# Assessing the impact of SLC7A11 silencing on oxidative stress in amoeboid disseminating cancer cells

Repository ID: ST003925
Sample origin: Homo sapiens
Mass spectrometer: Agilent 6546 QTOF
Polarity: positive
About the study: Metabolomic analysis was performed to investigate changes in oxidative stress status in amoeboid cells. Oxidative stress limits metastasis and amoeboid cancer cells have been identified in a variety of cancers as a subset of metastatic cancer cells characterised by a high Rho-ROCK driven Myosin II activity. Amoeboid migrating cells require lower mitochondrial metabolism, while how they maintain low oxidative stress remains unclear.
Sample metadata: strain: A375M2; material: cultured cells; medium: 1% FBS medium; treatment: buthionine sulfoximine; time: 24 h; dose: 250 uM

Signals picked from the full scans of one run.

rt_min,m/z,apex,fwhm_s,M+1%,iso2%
5.78,519.922,1.2e4,15,-,-
5.78,152.018,9.6e3,17,-,-
5.78,347.981,7.9e3,17,-,-
5.78,505.933,5.8e3,17,-,-
5.79,140.001,2.8e4,12,-,-
5.79,214.001,1.8e4,16,-,-
5.79,473.001,1.5e4,12,17,-
5.79,327.981,1.4e4,16,32,-
5.79,402.080,1.2e4,14,30,36
5.79,557.868,6.4e3,16,-,-
5.79,352.098,6.4e3,13,-,-
5.79,543.881,6.0e3,15,-,-
5.81,167.996,2.7e4,15,-,-
5.81,418.057,2.5e4,13,19,9
5.81,174.013,1.3e4,14,-,-
5.81,124.024,8.5e3,14,-,-
5.81,301.975,7.7e3,15,-,-
5.81,327.066,7.4e3,11,-,-
5.81,106.013,6.8e3,10,-,-
5.81,494.983,5.9e3,13,-,-
5.83,381.906,1.6e4,17,-,-
5.83,365.940,1.5e4,16,-,-
5.83,449.002,1.3e4,25,-,-
5.83,459.012,8.3e3,12,-,-
5.83,449.013,7.5e3,14,-,-
5.84,523.109,7.1e3,11,-,-
5.84,281.073,6.2e3,11,-,-
5.86,502.925,1.0e4,39,-,-
5.86,425.958,7.7e3,17,-,-
5.88,127.062,9.2e3,5,-,-
5.89,662.918,6.6e3,43,-,-
5.89,678.888,6.3e3,41,-,-
5.89,396.901,5.8e3,6,-,-
5.93,396.886,6.1e3,36,-,-
6.01,552.855,8.4e3,167,-,-
6.04,604.790,8.0e3,157,-,-
6.06,214.927,1.4e4,8,-,-
6.06,458.959,7.3e3,22,-,-
6.09,304.185,8.9e3,21,-,-
6.09,628.904,6.3e3,20,-,-
6.11,254.185,2.6e4,46,-,-
6.13,341.109,1.2e4,14,15,-
6.13,922.005,9.4e3,66,-,-
6.13,396.895,7.8e3,47,-,-
6.14,588.822,7.7e3,55,-,-
6.16,200.138,2.4e4,16,-,-
6.18,183.112,1.2e4,39,-,-
6.19,590.959,1.1e4,21,-,-
6.21,237.083,1.6e4,12,15,-
6.21,215.101,1.5e4,12,-,-
6.21,236.997,6.0e3,16,-,-
6.23,158.153,6.4e3,21,-,-
6.24,215.015,1.7e4,14,-,-
6.24,428.924,7.5e3,16,-,-
6.24,430.901,6.2e3,15,-,-
6.26,406.943,1.5e4,17,-,-
6.26,444.890,7.1e3,17,-,-
6.26,111.008,5.9e3,15,-,-
6.31,126.936,1.3e4,89,-,-
6.34,410.816,6.0e3,79,-,-
6.36,116.941,2.7e4,93,-,-
6.36,198.917,6.2e3,27,-,-
6.36,212.879,6.1e3,26,-,-
6.38,610.808,6.3e3,11,-,-
6.39,380.867,7.6e3,90,-,-
6.39,282.892,6.6e3,85,-,-
6.41,428.827,2.5e4,201,-,-
6.48,185.100,2.2e4,9,-,-
6.51,196.916,1.1e4,37,-,-
6.51,172.115,7.2e3,39,-,-
6.56,129.102,2.0e4,36,-,-
6.59,428.842,6.2e3,14,-,-
6.61,143.117,6.8e3,31,-,-
6.68,466.987,9.3e3,27,22,-
6.68,203.102,7.6e3,18,-,-
6.68,482.953,7.1e3,21,-,-
6.69,213.086,2.7e4,21,22,-
6.69,198.024,9.1e3,19,-,-
6.69,431.018,6.4e3,27,-,-
6.71,445.006,2.1e4,52,15,-
6.71,275.060,1.7e4,55,-,-
6.71,212.052,1.4e4,12,-,-
6.71,167.996,1.3e4,18,-,-
6.71,620.968,6.7e3,28,-,-
6.73,157.096,2.7e4,23,10,-
6.73,381.906,1.1e4,20,-,-
6.73,473.002,6.4e3,13,-,-
6.74,343.959,3.2e4,18,12,-
6.74,215.102,1.2e4,15,-,-
6.74,121.991,9.6e3,19,-,-
6.74,174.013,9.2e3,16,-,-
6.74,171.121,6.3e3,32,-,-
6.76,152.031,1.9e4,13,-,-
6.76,365.940,1.1e4,17,19,-
6.78,220.934,2.9e4,111,-,-
6.78,237.083,1.6e4,14,18,-
6.78,140.001,1.2e4,14,-,-
6.78,214.001,1.1e4,18,-,-
6.78,396.896,9.1e3,46,-,-
6.78,327.981,7.1e3,18,-,-
6.78,519.922,7.0e3,17,-,-
6.78,588.827,6.9e3,13,-,-
6.79,202.924,1.2e4,102,-,-
6.84,134.067,1.3e4,24,-,-
6.88,107.072,6.7e3,14,-,-
6.88,125.078,6.3e3,18,-,-
6.88,626.769,6.0e3,36,-,-
6.89,117.930,1.2e4,87,-,-
6.89,314.878,6.8e3,35,-,-
6.91,226.896,7.1e3,69,-,-
6.91,231.107,6.3e3,7,-,-
6.93,106.064,1.8e4,22,-,-
6.93,123.067,9.9e3,20,-,-
6.93,258.881,8.1e3,35,-,-
6.94,171.084,1.3e4,22,15,-
6.94,450.809,8.4e3,89,-,-
6.96,170.089,1.1e4,26,-,-
6.99,158.968,7.0e3,187,-,-
7.01,118.947,7.3e3,34,-,-
7.03,296.916,8.4e3,90,-,-
7.03,610.804,6.1e3,88,-,-
7.04,214.927,1.6e4,72,-,-
7.06,304.886,7.5e3,36,-,-
7.06,176.979,6.4e3,33,-,-
7.11,198.940,2.7e4,213,17,-
7.13,180.929,1.8e4,207,-,-
7.13,620.969,6.5e3,23,-,-
7.14,566.843,1.2e4,122,-,-
7.14,300.177,1.1e4,7,-,-
7.14,456.825,8.6e3,85,-,-
7.16,298.869,1.4e4,88,-,-
7.16,239.966,1.1e4,94,-,-
7.16,268.915,6.7e3,37,-,-
7.18,127.072,6.2e3,40,-,-
7.19,372.869,7.9e3,89,-,-
7.19,158.153,6.4e3,19,-,-
7.21,588.821,7.9e3,64,-,-
7.23,246.933,4.0e4,138,-,-
7.23,110.008,1.1e4,79,-,-
7.24,374.903,1.5e4,170,-,-
7.26,510.826,8.0e3,89,-,-
7.28,398.265,2.4e4,21,-,-
7.29,231.107,6.3e3,19,-,-
7.29,604.791,6.2e3,9,-,-
7.31,545.948,1.2e4,12,-,-
7.31,529.981,9.2e3,9,-,-
7.31,418.877,7.7e3,80,-,-
7.31,237.083,7.7e3,11,-,-
7.31,567.930,7.6e3,5,-,-
7.33,508.001,1.2e4,15,-,-
7.33,140.949,1.0e4,98,-,-
7.36,202.179,4.4e4,4,-,-
7.36,105.044,3.9e4,4,-,-
7.36,112.112,3.9e4,5,-,-
7.36,503.149,2.8e4,3,-,-
7.36,152.056,2.6e4,5,-,-
7.36,115.122,2.3e4,4,-,-
7.36,314.206,2.3e4,5,18,-
7.36,304.065,2.1e4,3,-,-
7.36,259.074,1.9e4,6,-,-
7.36,314.181,1.7e4,4,-,-
7.36,322.147,1.7e4,4,-,-
7.36,194.044,1.6e4,3,-,-
7.36,158.092,1.5e4,4,-,-
7.36,332.191,1.5e4,4,-,-
7.36,215.102,1.5e4,5,-,-
7.36,535.985,1.4e4,3,-,-
7.36,328.269,1.3e4,37,-,-
7.36,175.118,1.2e4,4,-,-
7.36,117.057,1.2e4,4,-,-
7.36,106.064,1.2e4,5,-,-
7.36,134.099,1.1e4,5,-,-
7.36,109.050,1.1e4,4,-,-
7.36,171.148,1.0e4,4,-,-
7.36,305.096,9.8e3,4,-,-
7.36,428.035,9.4e3,5,-,-
7.36,116.088,9.3e3,4,-,-
7.36,542.066,9.1e3,7,-,-
7.36,267.144,8.4e3,7,-,-
7.36,110.096,8.3e3,5,-,-
7.36,112.050,8.3e3,4,-,-
7.36,141.138,8.2e3,4,-,-
7.36,686.094,7.3e3,4,-,-
7.36,410.274,6.8e3,4,-,-
7.36,437.019,6.7e3,4,-,-
7.36,416.175,6.5e3,4,-,-
7.36,200.138,6.1e3,17,-,-
7.36,840.077,6.1e3,4,-,-
7.38,198.086,4.2e4,5,-,-
7.38,183.112,3.9e4,5,-,-
7.38,313.222,3.5e4,4,24,-
7.38,137.059,3.4e4,4,-,-
7.38,118.064,3.2e4,4,-,-
7.38,237.133,3.1e4,8,-,-
7.38,241.153,2.9e4,9,13,-
7.38,129.138,2.4e4,6,-,-
7.38,250.093,2.3e4,4,-,-
7.38,134.026,2.3e4,4,-,-
7.38,298.096,2.3e4,4,-,-
7.38,297.227,2.1e4,4,-,-
7.38,304.185,2.0e4,5,-,-
7.38,266.185,2.0e4,4,-,-
7.38,370.103,1.7e4,6,-,-
7.38,485.342,1.6e4,9,26,-
7.38,245.092,1.5e4,5,-,-
7.38,213.068,1.5e4,5,-,-
7.38,167.081,1.5e4,9,-,-
7.38,311.243,1.5e4,4,-,-
7.38,155.117,1.5e4,6,-,-
7.38,343.232,1.4e4,6,-,-
7.38,258.143,1.3e4,4,-,-
7.38,327.078,1.3e4,4,-,-
7.38,127.086,1.2e4,7,-,-
7.38,323.243,1.2e4,5,-,-
7.38,629.280,1.1e4,4,-,-
7.38,213.122,1.1e4,4,-,-
7.38,105.036,1.1e4,4,-,-
7.38,116.070,9.7e3,5,-,-
7.38,142.085,9.1e3,4,-,-
7.38,148.060,8.4e3,4,-,-
7.38,355.232,7.7e3,4,-,-
7.38,497.342,7.5e3,5,-,-
7.38,259.127,6.8e3,3,-,-
7.38,338.145,6.7e3,4,-,-
7.38,269.087,6.7e3,4,-,-
7.38,180.076,6.7e3,8,-,-
7.38,494.295,6.1e3,6,-,-
7.39,353.217,1.9e4,7,-,-
7.39,615.171,1.5e4,5,-,-
7.39,631.137,1.4e4,4,-,-
7.39,173.091,1.3e4,5,-,-
7.39,233.112,1.2e4,5,-,-
7.39,146.044,8.8e3,4,-,-
7.39,229.154,8.6e3,13,-,-
7.39,902.253,8.6e3,4,-,-
7.39,100.039,8.1e3,6,-,-
7.39,187.107,7.6e3,9,-,-
7.39,532.172,6.5e3,4,-,-
7.41,254.112,3.4e4,6,-,-
7.41,136.039,1.7e4,7,-,-
7.41,139.086,1.2e4,7,-,-
7.41,101.070,8.4e3,7,-,-
7.41,283.094,6.3e3,5,-,-
7.43,128.070,4.3e4,8,9,-
7.43,852.300,4.0e4,5,44,-
7.43,757.148,3.7e4,5,35,-
7.43,162.065,3.1e4,6,-,-
7.43,587.201,2.9e4,5,32,-
7.43,492.048,1.7e4,6,-,-
7.43,603.167,1.7e4,5,34,-
7.43,779.125,1.5e4,5,30,-
7.43,763.163,1.3e4,5,-,-
7.43,108.044,1.2e4,8,-,-
7.43,743.160,1.0e4,4,-,-
7.43,249.053,9.8e3,7,-,-
7.43,874.279,9.4e3,4,-,-
7.43,112.039,8.6e3,6,-,-
7.43,111.055,7.4e3,7,-,-
7.43,470.068,7.4e3,6,-,-
7.43,741.172,7.2e3,4,-,-
7.43,543.239,5.9e3,5,-,-
7.44,310.071,3.9e4,7,14,-
7.44,277.078,3.4e4,7,13,-
7.44,313.149,2.4e4,8,17,-
7.44,472.044,2.3e4,7,16,-
7.44,276.094,1.7e4,7,-,-
7.44,470.056,1.5e4,6,32,-
7.44,441.164,1.4e4,4,-,-
7.44,263.122,1.2e4,6,-,-
7.44,164.081,1.2e4,6,-,-
7.44,249.083,1.0e4,6,-,-
7.44,217.117,8.7e3,5,-,-
7.44,785.145,8.3e3,4,-,-
7.44,494.026,8.1e3,5,-,-
7.44,609.183,7.3e3,3,-,-
7.44,250.103,7.3e3,8,-,-
7.44,266.080,7.1e3,7,-,-
7.44,795.096,7.0e3,4,-,-
7.44,668.013,5.8e3,5,-,-
7.46,371.227,3.0e4,5,20,-
7.46,355.142,2.6e4,8,-,-
7.46,284.123,2.0e4,5,-,-
7.46,508.013,1.9e4,7,21,-
7.46,199.070,1.7e4,11,-,-
7.46,244.128,1.6e4,7,-,-
7.46,238.117,1.6e4,5,-,-
7.46,661.995,1.5e4,6,-,-
7.46,311.152,1.1e4,8,-,-
7.46,217.080,1.0e4,4,-,-
7.46,523.980,8.5e3,6,-,-
7.46,683.974,7.6e3,6,-,-
7.46,152.031,6.9e3,6,-,-
7.48,175.107,4.1e4,4,-,-
7.48,245.058,3.9e4,5,-,-
7.48,108.080,3.5e4,5,-,-
7.48,323.131,3.0e4,5,18,-
7.48,199.052,1.8e4,4,-,-
7.48,247.073,1.4e4,5,-,-
7.48,287.122,1.4e4,4,-,-
7.48,214.070,1.3e4,5,-,-
7.48,301.148,1.2e4,4,-,-
7.48,328.099,1.2e4,5,-,-
7.48,276.142,9.8e3,6,-,-
7.48,172.060,9.8e3,4,-,-
7.48,113.023,7.9e3,8,-,-
7.48,200.054,6.0e3,4,-,-
7.49,257.055,2.1e4,5,-,-
7.49,401.213,1.3e4,4,-,-
7.49,453.279,9.1e3,4,-,-
7.49,247.127,7.7e3,12,-,-
7.49,190.106,7.5e3,6,-,-
7.51,280.091,2.9e4,5,-,-
7.51,258.107,2.2e4,6,-,-
7.51,329.199,1.1e4,9,-,-
7.53,154.083,4.3e4,4,-,-
7.53,367.993,3.2e4,5,-,-
7.53,412.861,2.9e4,7,-,-
7.53,176.065,2.8e4,5,-,-
7.53,216.053,2.7e4,5,-,-
7.53,242.916,2.3e4,5,-,-
7.53,170.048,1.6e4,5,-,-
7.53,463.116,1.6e4,5,-,-
7.53,434.843,1.3e4,6,-,-
7.53,352.015,1.2e4,5,-,-
7.53,396.896,1.1e4,18,-,-
7.53,543.954,1.0e4,5,-,-
7.53,456.826,1.0e4,5,-,-
7.53,354.005,9.6e3,5,-,-
7.53,389.975,9.3e3,5,-,-
7.53,485.098,9.2e3,4,-,-
7.53,420.855,8.4e3,7,-,-
7.53,610.806,8.4e3,7,-,-
7.53,565.937,7.0e3,5,-,-
7.53,515.051,6.9e3,4,-,-
7.53,308.064,6.8e3,5,-,-
7.53,361.983,6.4e3,5,-,-
7.54,432.236,2.6e4,4,-,-
7.54,499.086,2.0e4,5,-,-
7.54,477.105,1.9e4,5,-,-
7.54,332.023,1.6e4,7,-,-
7.54,285.165,1.6e4,7,-,-
7.54,330.034,1.5e4,7,27,-
7.54,202.923,1.4e4,8,-,-
7.54,200.075,1.1e4,9,-,-
7.54,383.959,1.1e4,5,-,-
7.54,418.878,1.0e4,8,-,-
7.54,440.859,9.0e3,7,-,-
7.54,588.824,8.5e3,14,-,-
7.54,632.788,7.2e3,6,-,-
7.54,529.968,6.1e3,5,-,-
7.54,507.987,5.9e3,7,-,-
7.56,338.094,3.5e4,5,14,-
7.56,124.086,1.0e4,6,-,-
7.56,134.044,1.0e4,6,-,-
7.56,283.068,9.5e3,8,-,-
7.56,170.091,6.3e3,6,-,-
7.56,601.968,5.9e3,5,-,-
7.58,160.060,4.1e4,5,-,-
7.58,245.058,4.0e4,5,14,-
7.58,317.119,2.5e4,6,17,-
7.58,371.202,1.9e4,5,-,-
7.58,159.076,1.7e4,6,-,-
7.58,123.078,1.3e4,5,-,-
7.58,113.070,1.2e4,11,-,-
7.58,404.024,1.1e4,5,-,-
7.58,579.986,1.1e4,5,-,-
7.58,410.041,1.1e4,5,-,-
7.58,233.112,1.1e4,6,-,-
7.58,370.127,1.0e4,4,-,-
7.58,114.054,1.0e4,5,-,-
7.58,109.075,9.6e3,6,-,-
7.58,128.033,6.8e3,5,-,-
7.59,239.101,3.5e4,6,14,-
7.59,199.052,2.9e4,5,-,-
7.59,269.109,1.8e4,17,17,-
7.59,182.056,1.4e4,12,-,-
7.59,246.126,1.2e4,5,-,-
7.59,320.072,1.2e4,5,-,-
7.59,122.026,8.7e3,5,-,-
7.59,151.982,8.1e3,5,-,-
7.59,126.000,7.6e3,5,-,-
7.59,283.094,6.9e3,5,-,-
7.59,467.015,6.6e3,8,-,-
7.59,648.129,6.4e3,4,-,-
7.59,502.987,5.9e3,15,-,-
7.61,193.096,4.1e4,5,-,-
7.61,278.146,2.4e4,4,-,-
7.61,110.975,1.4e4,10,-,-
7.61,114.091,1.2e4,4,-,-
7.61,533.179,1.1e4,7,31,-
7.61,549.145,1.0e4,8,-,-
7.61,465.034,8.5e3,8,-,-
7.61,229.116,7.4e3,5,-,-
7.63,169.096,4.2e4,7,12,-
7.63,259.091,3.5e4,6,12,-
7.63,281.073,3.3e4,7,15,-
7.63,153.065,3.1e4,9,-,-
7.63,197.127,3.1e4,5,-,-
7.63,285.104,2.2e4,6,13,-
7.63,473.001,9.4e3,8,-,-
